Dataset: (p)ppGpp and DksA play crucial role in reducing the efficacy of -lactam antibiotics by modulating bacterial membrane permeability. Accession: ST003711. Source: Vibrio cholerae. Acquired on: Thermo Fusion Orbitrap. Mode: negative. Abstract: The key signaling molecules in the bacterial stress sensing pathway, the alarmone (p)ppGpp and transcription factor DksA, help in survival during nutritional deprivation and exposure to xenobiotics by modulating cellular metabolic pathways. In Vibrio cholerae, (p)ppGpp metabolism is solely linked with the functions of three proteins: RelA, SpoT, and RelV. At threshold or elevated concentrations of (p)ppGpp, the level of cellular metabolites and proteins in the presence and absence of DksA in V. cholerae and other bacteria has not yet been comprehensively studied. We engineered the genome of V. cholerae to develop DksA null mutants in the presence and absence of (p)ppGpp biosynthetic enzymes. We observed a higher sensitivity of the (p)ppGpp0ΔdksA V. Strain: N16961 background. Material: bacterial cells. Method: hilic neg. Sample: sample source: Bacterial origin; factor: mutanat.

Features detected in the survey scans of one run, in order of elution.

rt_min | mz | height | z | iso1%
10.09 | 98.9667 | 5.3e4 | - | -
10.12 | 158.9700 | 3.2e4 | - | -
10.15 | 526.7691 | 7.5e3 | - | -
10.15 | 322.8015 | 5.2e3 | - | -
10.18 | 418.3258 | 5.2e3 | - | -
10.18 | 502.7897 | 5.0e3 | - | -
10.21 | 127.0011 | 4.7e4 | - | -
10.21 | 129.0555 | 3.4e4 | 1 | 9
10.21 | 144.0664 | 5.3e3 | - | -
10.24 | 133.0141 | 4.6e4 | - | -
10.24 | 354.8594 | 1.3e4 | - | -
10.24 | 588.7514 | 5.8e3 | - | -
10.27 | 89.0242 | 5.9e4 | - | -
10.27 | 201.0255 | 3.8e4 | - | -
10.27 | 325.1845 | 2.3e4 | - | -
10.27 | 330.8147 | 9.6e3 | - | -
10.30 | 248.8688 | 6.5e3 | - | -
10.30 | 662.7670 | 6.5e3 | - | -
10.30 | 624.7463 | 6.1e3 | - | -
10.33 | 466.8703 | 9.9e3 | - | -
10.33 | 162.9398 | 5.9e3 | - | -
10.35 | 158.9699 | 2.7e4 | - | -
10.35 | 238.8010 | 6.1e3 | - | -
10.38 | 157.9941 | 5.8e4 | - | -
10.38 | 161.0454 | 9.0e3 | - | -
10.38 | 151.0511 | 5.5e3 | - | -
10.38 | 136.9226 | 5.1e3 | - | -
10.41 | 129.0555 | 3.7e4 | - | -
10.44 | 134.0471 | 3.5e4 | - | -
10.44 | 572.8606 | 9.0e3 | - | -
10.44 | 346.8460 | 8.1e3 | - | -
10.44 | 452.8365 | 8.1e3 | - | -
10.44 | 148.0515 | 6.5e3 | - | -
10.44 | 530.7927 | 5.1e3 | - | -
10.47 | 158.9700 | 3.2e4 | - | -
10.47 | 502.7896 | 5.7e3 | - | -
10.50 | 115.0399 | 3.7e4 | - | -
10.50 | 375.2485 | 7.0e3 | - | -
10.53 | 202.0263 | 9.6e3 | - | -
10.53 | 135.0310 | 5.6e3 | - | -
10.56 | 127.0011 | 4.2e4 | - | -
10.56 | 176.8433 | 1.5e4 | - | -
10.59 | 89.0242 | 5.7e4 | - | -
10.62 | 98.9667 | 4.9e4 | - | -
10.62 | 312.1722 | 7.2e3 | - | -
10.65 | 132.0202 | 5.0e3 | - | -
10.65 | 476.8815 | 5.0e3 | - | -
10.68 | 532.8422 | 7.4e3 | - | -
10.68 | 265.1481 | 6.1e3 | - | -
10.68 | 322.7442 | 5.8e3 | - | -
10.71 | 133.0141 | 3.5e4 | - | -
10.71 | 352.2132 | 5.6e3 | - | -
10.71 | 622.7492 | 5.4e3 | - | -
10.71 | 120.9276 | 5.0e3 | - | -
10.77 | 378.8856 | 6.1e3 | - | -
10.77 | 158.1266 | 4.9e3 | - | -
10.80 | 108.9018 | 5.6e4 | - | -
10.80 | 648.7910 | 5.5e3 | - | -
10.80 | 352.9972 | 5.2e3 | - | -
10.80 | 187.0098 | 5.2e3 | - | -
10.83 | 101.0242 | 5.4e4 | - | -
10.83 | 151.0610 | 9.1e3 | - | -
10.83 | 372.8127 | 6.3e3 | - | -
10.83 | 662.7672 | 5.0e3 | - | -
10.85 | 420.7214 | 5.8e3 | - | -
10.88 | 624.7463 | 5.3e3 | - | -
10.91 | 178.0621 | 5.1e3 | - | -
10.91 | 136.9910 | 5.0e3 | - | -
10.97 | 135.0310 | 6.9e3 | - | -
10.97 | 272.8381 | 6.0e3 | - | -
10.97 | 164.0208 | 5.7e3 | - | -
10.97 | 118.9516 | 5.1e3 | - | -
11.00 | 115.0399 | 3.9e4 | - | -
11.00 | 125.8993 | 5.0e3 | - | -
11.03 | 121.0293 | 6.3e4 | - | -
11.03 | 392.7971 | 5.1e3 | - | -
11.03 | 248.8688 | 4.9e3 | - | -
11.06 | 223.0824 | 7.2e3 | - | -
11.12 | 125.9001 | 5.9e3 | - | -
11.12 | 410.8263 | 5.5e3 | - | -
11.12 | 228.0082 | 5.2e3 | - | -
11.15 | 133.0141 | 3.2e4 | - | -
11.15 | 185.1547 | 6.6e3 | - | -
11.18 | 670.8376 | 5.9e3 | - | -
11.21 | 129.0556 | 4.0e4 | - | -
11.27 | 442.8259 | 7.3e3 | - | -
11.27 | 123.0086 | 5.3e3 | - | -
11.30 | 110.0246 | 8.8e3 | - | -
11.30 | 444.8232 | 7.3e3 | - | -
11.30 | 410.7686 | 5.1e3 | - | -
11.33 | 135.0310 | 5.8e3 | - | -
11.33 | 352.8677 | 5.5e3 | - | -
11.36 | 134.0471 | 3.6e4 | - | -
11.36 | 135.8946 | 5.8e3 | - | -
11.42 | 297.1531 | 1.7e4 | - | -
11.51 | 98.9667 | 4.7e4 | - | -
11.51 | 320.7469 | 5.3e3 | - | -
11.54 | 326.1879 | 5.4e3 | - | -
11.57 | 296.9013 | 1.2e4 | - | -
11.57 | 394.8784 | 9.1e3 | - | -
11.60 | 238.8011 | 6.1e3 | - | -
11.60 | 136.9225 | 6.1e3 | - | -
11.66 | 89.0242 | 6.1e4 | - | -
11.66 | 110.8988 | 5.6e4 | - | -
11.66 | 134.8945 | 3.9e4 | - | -
11.66 | 143.0712 | 3.8e4 | - | -
11.66 | 135.0311 | 2.0e4 | - | -
11.66 | 202.9604 | 5.6e3 | - | -
11.69 | 115.0399 | 3.9e4 | - | -
11.69 | 125.8995 | 5.1e3 | - | -
11.69 | 102.9566 | 5.0e3 | - | -
11.71 | 98.9667 | 4.9e4 | - | -
11.71 | 129.0556 | 3.6e4 | - | -
11.71 | 113.0606 | 5.2e3 | - | -
11.74 | 334.8384 | 9.8e3 | - | -
11.74 | 180.8400 | 7.6e3 | - | -
11.74 | 588.7511 | 5.3e3 | - | -
11.77 | 150.9479 | 5.5e3 | - | -
11.77 | 534.8481 | 5.1e3 | - | -
11.80 | 191.1077 | 7.5e3 | - | -
11.83 | 228.0083 | 5.9e3 | - | -
11.86 | 127.0011 | 4.0e4 | - | -
11.86 | 228.8481 | 9.9e3 | - | -
11.86 | 540.7456 | 7.2e3 | - | -
11.86 | 136.0515 | 6.8e3 | - | -
11.86 | 556.8865 | 5.5e3 | - | -
11.86 | 346.9283 | 5.2e3 | - | -
11.89 | 121.0293 | 6.2e4 | - | -
11.92 | 141.0556 | 6.2e3 | - | -
11.92 | 378.9045 | 5.8e3 | - | -
11.92 | 227.1653 | 5.0e3 | - | -
11.95 | 408.7710 | 6.9e3 | - | -
11.98 | 522.7794 | 5.0e3 | - | -
12.07 | 99.0450 | 5.1e3 | - | -
12.10 | 604.7827 | 4.9e3 | - | -
12.16 | 129.0556 | 4.1e4 | 1 | 6
12.16 | 388.9129 | 5.0e3 | - | -
12.19 | 121.0293 | 5.9e4 | - | -
12.19 | 98.9667 | 5.5e4 | - | -
12.19 | 435.2698 | 5.1e3 | - | -
12.22 | 115.0399 | 4.0e4 | - | -
12.22 | 400.7579 | 5.7e3 | - | -
12.22 | 155.0712 | 5.7e3 | - | -
12.22 | 622.7493 | 5.2e3 | - | -
12.24 | 122.0246 | 6.4e4 | - | -
12.24 | 270.2158 | 5.4e3 | - | -
12.33 | 213.1496 | 7.6e3 | - | -
12.36 | 432.8728 | 8.4e3 | - | -
12.36 | 112.8969 | 5.3e3 | - | -
12.39 | 143.9784 | 6.4e3 | - | -
12.39 | 506.7479 | 4.9e3 | - | -
12.42 | 130.9571 | 5.9e3 | - | -
12.45 | 123.9019 | 1.1e4 | - | -
12.45 | 123.0086 | 6.4e3 | - | -
12.45 | 348.7863 | 5.0e3 | - | -
12.48 | 101.0242 | 5.5e4 | - | -
12.48 | 98.9667 | 5.0e4 | - | -
12.51 | 624.7464 | 5.1e3 | - | -
12.54 | 514.8185 | 5.1e3 | - | -
12.57 | 228.0082 | 5.0e3 | - | -
12.60 | 129.0555 | 3.5e4 | - | -
12.60 | 134.8945 | 3.2e4 | - | -
12.60 | 171.8742 | 6.3e3 | - | -
12.63 | 121.0293 | 6.2e4 | - | -
12.63 | 75.0086 | 3.1e4 | - | -
12.63 | 330.8981 | 5.1e3 | - | -
12.66 | 134.0358 | 5.3e3 | - | -
12.66 | 280.9274 | 5.1e3 | - | -
12.66 | 406.9496 | 5.1e3 | - | -
12.69 | 185.1183 | 1.5e4 | - | -
12.72 | 157.0869 | 3.5e4 | - | -
12.72 | 172.1059 | 5.1e3 | - | -
12.74 | 238.9109 | 5.3e3 | - | -
12.74 | 187.0098 | 5.2e3 | - | -
12.74 | 240.7983 | 5.2e3 | - | -
12.77 | 98.9667 | 5.0e4 | - | -
12.77 | 127.0011 | 3.9e4 | - | -
12.77 | 458.7998 | 6.9e3 | - | -
12.77 | 336.7782 | 5.3e3 | - | -
12.80 | 116.9723 | 5.8e4 | - | -
12.80 | 254.8907 | 5.8e3 | - | -
12.89 | 420.7214 | 6.2e3 | - | -
12.95 | 171.1026 | 3.4e4 | - | -
12.95 | 151.0512 | 5.6e3 | - | -
12.95 | 352.2132 | 5.1e3 | - | -
12.95 | 130.0409 | 5.0e3 | - | -
12.98 | 115.0399 | 4.0e4 | - | -
13.01 | 646.7935 | 7.8e3 | - | -
13.04 | 127.0011 | 3.8e4 | - | -
13.04 | 203.0230 | 8.7e3 | - | -
13.10 | 101.0242 | 5.3e4 | - | -
13.10 | 322.7442 | 5.4e3 | - | -
13.13 | 115.0399 | 3.6e4 | - | -
13.13 | 129.0555 | 3.5e4 | - | -
13.16 | 98.9667 | 4.9e4 | - | -
13.16 | 115.0763 | 2.5e4 | - | -
13.24 | 143.0712 | 3.7e4 | - | -
13.24 | 129.0555 | 3.7e4 | - | -
13.24 | 484.8420 | 5.6e3 | - | -
13.27 | 306.8353 | 5.1e3 | - | -
13.31 | 75.0086 | 3.5e4 | - | -
13.31 | 125.0355 | 1.3e4 | - | -
13.31 | 137.0355 | 1.2e4 | - | -
13.31 | 107.0249 | 7.1e3 | - | -
13.31 | 123.0198 | 5.8e3 | - | -
13.31 | 139.0512 | 5.4e3 | - | -
13.31 | 670.8377 | 5.3e3 | - | -
13.31 | 94.0296 | 5.2e3 | - | -
13.34 | 129.0556 | 4.1e4 | - | -
13.34 | 134.8945 | 3.7e4 | - | -
13.34 | 310.9345 | 2.4e4 | - | -
13.34 | 662.7671 | 6.0e3 | - | -
13.34 | 265.1481 | 5.5e3 | - | -
13.37 | 130.9571 | 5.5e3 | - | -
13.37 | 372.8127 | 5.4e3 | - | -
13.40 | 153.0304 | 5.7e3 | - | -
13.43 | 127.0011 | 3.8e4 | - | -
13.46 | 83.0249 | 3.8e4 | - | -
13.49 | 294.9032 | 4.9e4 | - | -
13.49 | 368.8358 | 2.8e4 | - | -
13.49 | 202.9874 | 1.4e4 | - | -
13.60 | 392.8803 | 2.7e4 | - | -
13.60 | 143.9784 | 5.4e3 | - | -
13.63 | 288.8875 | 1.0e4 | - | -
13.63 | 378.8856 | 5.2e3 | - | -
13.66 | 468.8679 | 5.8e3 | - | -
13.69 | 98.9667 | 5.2e4 | - | -
13.69 | 111.0086 | 6.3e3 | - | -
13.72 | 157.0869 | 3.5e4 | - | -
13.75 | 115.0399 | 4.2e4 | - | -
13.78 | 542.7432 | 7.7e3 | - | -
13.78 | 125.8999 | 5.8e3 | - | -
13.81 | 141.0304 | 6.5e3 | - | -
13.81 | 82.0296 | 5.3e3 | - | -
13.84 | 272.9697 | 6.6e3 | - | -
13.87 | 161.9445 | 6.5e3 | - | -
13.90 | 116.9723 | 5.6e4 | - | -
13.90 | 171.1026 | 3.9e4 | - | -
13.90 | 110.0358 | 7.7e3 | - | -
13.93 | 113.0606 | 5.3e3 | - | -
13.93 | 336.7782 | 5.1e3 | - | -
13.96 | 132.9818 | 1.2e4 | - | -
13.96 | 158.0821 | 5.3e3 | - | -
13.99 | 460.7973 | 7.0e3 | - | -
14.02 | 143.0712 | 3.8e4 | - | -
14.02 | 142.0508 | 7.8e3 | - | -
14.02 | 588.7513 | 5.4e3 | - | -
14.02 | 248.8687 | 5.1e3 | - | -
14.07 | 127.0011 | 4.1e4 | - | -
14.07 | 264.9136 | 5.2e3 | - | -
14.10 | 143.9913 | 5.9e3 | - | -
14.10 | 622.7499 | 5.9e3 | - | -
14.13 | 83.0249 | 3.9e4 | - | -
14.13 | 134.0471 | 3.6e4 | - | -
14.13 | 122.0358 | 6.7e3 | - | -
14.16 | 466.8129 | 1.4e4 | - | -
14.16 | 225.1861 | 5.6e3 | - | -
14.19 | 115.0399 | 4.3e4 | - | -
14.19 | 492.8369 | 6.4e3 | - | -
14.19 | 236.9714 | 6.1e3 | - | -
14.19 | 127.0763 | 6.0e3 | - | -
14.19 | 299.0025 | 5.2e3 | - | -
14.19 | 223.0200 | 5.0e3 | - | -
14.25 | 211.1340 | 4.9e3 | - | -
14.31 | 157.0869 | 3.3e4 | - | -
14.31 | 372.8312 | 5.4e3 | - | -
14.31 | 378.9044 | 5.2e3 | - | -
14.31 | 330.8981 | 5.2e3 | - | -
14.34 | 128.9594 | 6.8e3 | - | -
14.36 | 101.0242 | 5.6e4 | - | -
14.36 | 115.0399 | 4.3e4 | - | -
14.36 | 129.0556 | 3.9e4 | 1 | 10
14.36 | 428.8569 | 5.3e3 | - | -
14.42 | 135.0310 | 4.9e3 | - | -
14.48 | 108.0202 | 5.7e3 | - | -
14.51 | 98.9667 | 5.0e4 | - | -
14.51 | 75.0086 | 3.8e4 | - | -
14.51 | 87.0198 | 7.3e3 | - | -
14.51 | 136.0402 | 6.6e3 | - | -
14.51 | 184.9943 | 5.1e3 | - | -
14.54 | 127.0011 | 3.6e4 | - | -
14.57 | 201.0255 | 4.5e4 | - | -
14.57 | 91.0035 | 1.3e4 | - | -
14.57 | 134.9444 | 6.2e3 | - | -
14.57 | 112.0402 | 5.7e3 | - | -
14.60 | 143.0712 | 4.2e4 | - | -
14.66 | 506.8055 | 5.4e3 | - | -
14.69 | 127.0011 | 3.2e4 | - | -
14.69 | 214.9495 | 4.9e3 | - | -
14.72 | 130.9571 | 5.2e3 | - | -
14.74 | 83.0249 | 3.8e4 | - | -
14.74 | 180.0877 | 7.6e3 | - | -
14.77 | 215.0099 | 7.2e3 | - | -
14.77 | 152.0464 | 5.8e3 | - | -
14.77 | 272.9135 | 5.0e3 | - | -
14.83 | 101.0242 | 5.6e4 | - | -
14.86 | 134.0471 | 3.4e4 | - | -
14.89 | 306.8353 | 5.0e3 | - | -
14.92 | 129.0556 | 4.0e4 | - | -
14.92 | 157.0869 | 3.8e4 | - | -
14.98 | 127.0011 | 3.5e4 | - | -
15.01 | 254.8907 | 5.3e3 | - | -
15.01 | 112.0038 | 5.0e3 | - | -
15.07 | 116.9723 | 5.7e4 | - | -
15.07 | 468.8105 | 9.5e3 | - | -
15.07 | 85.0293 | 5.8e3 | - | -
15.07 | 566.7696 | 4.9e3 | - | -
15.13 | 238.8011 | 5.2e3 | - | -
15.16 | 187.0098 | 6.1e3 | - | -
15.16 | 96.9599 | 5.2e3 | - | -
15.19 | 98.9667 | 4.8e4 | - | -
15.19 | 174.9924 | 3.7e4 | - | -
15.19 | 134.0471 | 3.3e4 | - | -
15.19 | 532.8420 | 5.0e3 | - | -
15.22 | 152.0464 | 4.9e3 | - | -
15.24 | 622.7493 | 5.1e3 | - | -
15.27 | 129.0556 | 4.0e4 | - | -
15.27 | 534.8480 | 5.6e3 | - | -
15.30 | 101.0242 | 5.4e4 | - | -
15.33 | 324.9821 | 4.9e3 | - | -
15.36 | 492.8555 | 5.2e3 | - | -
15.42 | 143.0712 | 4.0e4 | - | -
15.51 | 98.9667 | 4.7e4 | - | -
15.51 | 264.8429 | 1.0e4 | - | -
15.51 | 114.0559 | 5.0e3 | - | -
15.54 | 368.8931 | 1.6e4 | - | -
15.54 | 290.9358 | 5.9e3 | - | -
15.57 | 171.1026 | 3.8e4 | - | -
15.68 | 143.0712 | 3.8e4 | - | -
15.68 | 328.9007 | 1.0e4 | - | -
15.68 | 241.1810 | 5.8e3 | - | -
15.68 | 136.9225 | 5.3e3 | - | -
15.71 | 123.0279 | 7.8e3 | - | -
15.74 | 75.0086 | 4.7e4 | - | -
15.74 | 98.0246 | 3.6e4 | - | -
15.74 | 85.0041 | 8.7e3 | - | -
15.74 | 392.7971 | 4.9e3 | - | -
15.77 | 296.9189 | 4.9e3 | - | -
15.80 | 98.9667 | 4.6e4 | - | -
15.83 | 116.9723 | 5.1e4 | - | -
15.83 | 129.0556 | 4.2e4 | - | -
15.83 | 121.0390 | 5.9e3 | - | -
15.89 | 108.9018 | 5.7e4 | - | -
15.89 | 98.9667 | 4.9e4 | - | -
15.92 | 231.0063 | 5.2e3 | - | -
15.95 | 143.0210 | 5.4e3 | - | -
15.98 | 144.0746 | 4.9e3 | - | -
16.01 | 192.9586 | 1.5e4 | - | -
16.01 | 388.9129 | 6.0e3 | - | -
16.01 | 136.9414 | 5.0e3 | - | -
16.01 | 446.7635 | 4.9e3 | - | -
16.03 | 98.9667 | 4.6e4 | - | -
16.03 | 134.0471 | 3.6e4 | - | -
16.03 | 490.8574 | 1.2e4 | - | -
16.03 | 240.7983 | 5.3e3 | - | -
16.03 | 221.0667 | 4.9e3 | - | -
16.06 | 218.0065 | 1.0e4 | - | -
16.09 | 184.9943 | 5.9e3 | - | -
16.15 | 101.0242 | 5.6e4 | - | -
16.15 | 370.8334 | 1.8e4 | - | -
16.15 | 234.9759 | 1.4e4 | - | -
16.18 | 116.9723 | 5.1e4 | - | -
16.18 | 394.8595 | 1.2e4 | - | -
16.21 | 322.7441 | 5.1e3 | - | -
16.24 | 113.0242 | 1.1e4 | - | -
16.24 | 129.0192 | 5.7e3 | - | -
16.27 | 98.9667 | 5.2e4 | - | -
16.27 | 312.9326 | 6.1e3 | - | -
16.27 | 360.9325 | 4.9e3 | - | -
16.33 | 127.0011 | 3.5e4 | - | -
16.33 | 221.0667 | 4.9e3 | - | -
16.36 | 348.7863 | 5.7e3 | - | -
16.39 | 163.0400 | 7.3e3 | - | -
16.39 | 370.8907 | 7.1e3 | - | -
16.39 | 588.8347 | 7.1e3 | - | -
16.45 | 143.0712 | 3.8e4 | - | -
16.48 | 182.8345 | 5.4e3 | - | -
16.48 | 238.8011 | 5.3e3 | - | -
16.50 | 157.0869 | 4.0e4 | - | -
16.50 | 124.0402 | 1.3e4 | - | -
16.50 | 221.9706 | 5.2e3 | - | -
16.53 | 126.0193 | 4.9e3 | - | -
16.56 | 314.9803 | 1.1e4 | - | -
16.59 | 74.0245 | 1.1e4 | - | -
16.62 | 98.9667 | 4.7e4 | - | -
16.62 | 165.0192 | 2.4e4 | - | -
16.62 | 131.0348 | 6.3e3 | - | -
16.62 | 135.8946 | 5.3e3 | - | -
16.65 | 155.0461 | 4.9e3 | - | -
16.68 | 174.9924 | 3.8e4 | - | -
16.68 | 127.0011 | 3.4e4 | - | -
16.71 | 129.0556 | 4.0e4 | - | -
16.74 | 75.0086 | 5.1e4 | - | -
16.77 | 88.0038 | 6.7e3 | - | -
16.77 | 140.0351 | 5.2e3 | - | -
16.77 | 96.9599 | 4.9e3 | - | -
16.77 | 135.0310 | 4.9e3 | - | -
16.83 | 145.0505 | 6.8e3 | - | -
16.83 | 242.9136 | 5.1e3 | - | -
16.85 | 94.0296 | 5.0e3 | - | -
